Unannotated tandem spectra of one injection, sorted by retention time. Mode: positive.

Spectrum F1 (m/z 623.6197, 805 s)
  59.0588 (5)
  614.9377 (14)
  623.6116 (96)
  623.6222 (100)

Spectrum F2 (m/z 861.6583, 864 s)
  803.6618 (37)
  803.6738 (61)
  803.6818 (43)
  803.6898 (64)
  803.6978 (55)
  861.6566 (100)
  861.6690 (79)

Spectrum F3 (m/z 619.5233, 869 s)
  537.4019 (14)
  619.5176 (100)
  619.5247 (93)

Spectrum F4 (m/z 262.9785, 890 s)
  104.9870 (10)
  104.9927 (25)
  105.0014 (20)
  105.0318 (10)
  113.0626 (10)
  132.1356 (10)
  180.9833 (15)
  262.9807 (100)

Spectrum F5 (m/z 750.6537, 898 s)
  453.3969 (11)
  479.3976 (11)
  750.6538 (100)

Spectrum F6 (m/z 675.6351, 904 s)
  59.0576 (5)
  675.6263 (65)
  675.6374 (100)
  675.6447 (60)

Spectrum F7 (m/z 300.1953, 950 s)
  133.0861 (9)
  242.0492 (9)
  283.1617 (17)
  283.1688 (61)
  283.1760 (100)
  283.1878 (26)
  283.2924 (4)
  284.2302 (4)
  284.2469 (4)
  285.7711 (4)
  287.1413 (4)
  288.1669 (4)
  292.2635 (4)
  300.1982 (39)

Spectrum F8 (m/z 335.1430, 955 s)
  217.0826 (13)
  317.1359 (26)
  318.1381 (19)
  335.1433 (100)

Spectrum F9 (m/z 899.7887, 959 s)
  899.5345 (8)
  899.6489 (16)
  899.7210 (12)
  899.7464 (21)
  899.7592 (37)
  899.7676 (37)
  899.7845 (100)
  899.7930 (42)
  899.8100 (45)
  899.8270 (37)
  899.8397 (16)
  899.8481 (12)
  899.9033 (8)
  899.9922 (4)

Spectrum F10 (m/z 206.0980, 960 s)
  57.0714 (5)
  136.1250 (5)
  146.9172 (14)
  149.0191 (67)
  149.0225 (48)
  149.0329 (14)
  150.0246 (100)
  150.0280 (71)
  150.0332 (62)
  164.0564 (5)
  164.0872 (5)
  171.9674 (5)
  187.9955 (5)
  206.0943 (14)

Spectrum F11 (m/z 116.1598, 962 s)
  72.0842 (6)
  74.0990 (100)

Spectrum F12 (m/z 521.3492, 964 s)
  463.2785 (28)
  463.2876 (100)
  463.3058 (72)
  463.3120 (55)
  463.3211 (45)
  521.3498 (22)

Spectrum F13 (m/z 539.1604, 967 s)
  539.1494 (63)
  539.1560 (63)
  539.1625 (95)
  539.1724 (85)
  539.1855 (47)
  539.3200 (37)
  539.3331 (37)
  539.3495 (37)
  539.3561 (37)
  539.3725 (42)
  539.3824 (58)
  539.3955 (100)
  539.4020 (63)
  539.4218 (47)

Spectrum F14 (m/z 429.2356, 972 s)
  429.0889 (20)
  429.1649 (20)
  429.1971 (20)
  429.2177 (31)
  429.2264 (53)
  429.2411 (96)
  429.2528 (96)
  429.2616 (100)
  429.2674 (80)
  429.2762 (92)
  429.2850 (77)
  429.2908 (92)
  429.3084 (31)
  429.3172 (23)

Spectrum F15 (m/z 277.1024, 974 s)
  59.0631 (3)
  216.9534 (7)
  217.0491 (7)
  218.9914 (7)
  277.0984 (55)
  277.1031 (100)

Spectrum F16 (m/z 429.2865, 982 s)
  59.0631 (100)
  117.1127 (65)
  371.1568 (65)

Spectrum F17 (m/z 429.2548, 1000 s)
  59.0621 (33)
  165.0914 (16)
  341.0191 (16)
  429.2557 (100)

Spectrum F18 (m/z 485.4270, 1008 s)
  59.0621 (13)
  59.0664 (9)
  485.4250 (69)
  485.4312 (100)

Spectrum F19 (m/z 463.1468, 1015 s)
  179.0253 (25)
  430.0794 (33)
  430.0940 (50)
  446.1041 (50)
  446.1131 (100)
  446.1220 (91)
  446.1310 (58)
  463.1454 (83)
  463.1515 (91)

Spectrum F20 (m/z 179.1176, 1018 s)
  120.9713 (36)
  120.9760 (93)
  120.9806 (71)
  120.9853 (36)
  137.9977 (100)
  138.0027 (93)
  161.9966 (43)
  162.0056 (29)
  179.1145 (36)

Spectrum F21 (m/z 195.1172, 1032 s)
  89.0601 (17)
  89.0681 (17)
  107.0705 (11)
  133.0877 (22)
  163.0321 (11)
  177.0874 (11)
  195.1192 (100)

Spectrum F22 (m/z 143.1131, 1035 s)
  72.0831 (10)
  84.0770 (10)
  84.0822 (21)
  101.1063 (31)
  101.1105 (21)
  102.0889 (10)
  143.1146 (100)

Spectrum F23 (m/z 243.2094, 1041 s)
  113.0597 (12)
  124.9708 (19)
  141.9909 (12)
  141.9960 (27)
  141.9993 (23)
  165.9928 (15)
  183.0208 (100)
  183.0266 (58)
  183.9740 (12)
  184.9911 (15)
  243.2130 (23)

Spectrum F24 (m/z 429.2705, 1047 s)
  59.0619 (30)
  59.0685 (19)
  429.2680 (100)
  429.2768 (98)

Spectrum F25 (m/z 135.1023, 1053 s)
  58.9427 (5)
  59.0469 (5)
  64.9253 (5)
  73.0641 (21)
  73.0665 (31)
  73.0689 (37)
  77.0629 (5)
  79.0564 (5)
  86.0984 (5)
  89.0588 (16)
  89.0614 (16)
  135.1000 (100)
  135.1033 (74)

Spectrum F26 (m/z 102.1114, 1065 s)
  58.0671 (18)
  60.0464 (100)
  60.0826 (78)
  74.0965 (37)
  74.0989 (40)

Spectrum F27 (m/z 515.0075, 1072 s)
  268.9966 (33)
  269.0013 (28)
  350.9840 (11)
  351.0052 (17)
  412.9728 (11)
  427.0594 (22)
  432.9983 (50)
  433.0101 (22)
  433.0160 (22)
  471.0434 (17)
  515.0001 (100)
  515.0096 (83)

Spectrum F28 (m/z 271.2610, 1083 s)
  57.0405 (4)
  71.0898 (4)
  143.1382 (4)
  147.0748 (4)
  153.1208 (4)
  186.0806 (4)
  253.1803 (9)
  271.2636 (100)

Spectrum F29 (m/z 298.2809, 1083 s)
  128.9508 (15)
  151.1446 (10)
  178.1567 (10)
  240.1711 (10)
  248.2341 (10)
  256.1317 (5)
  263.1481 (5)
  263.2444 (5)
  266.2444 (15)
  266.2513 (25)
  266.2675 (10)
  280.0224 (5)
  298.2769 (100)

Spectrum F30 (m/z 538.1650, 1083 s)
  86.0643 (6)
  125.9347 (6)
  283.0545 (24)
  299.0631 (6)
  308.1818 (6)
  343.0258 (6)
  417.0261 (11)
  505.1091 (24)
  521.1045 (24)
  521.1238 (18)
  521.1367 (24)
  521.1464 (24)
  538.1617 (94)
  538.1683 (100)

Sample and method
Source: Homo sapiens
Preparation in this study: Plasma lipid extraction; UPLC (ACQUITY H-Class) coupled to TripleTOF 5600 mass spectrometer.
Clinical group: healthy control
Material: plasma
Title: Comparable plasma lipid changes in patients with high-grade cervical intraepithelial neoplasia and patients with cervical cancer
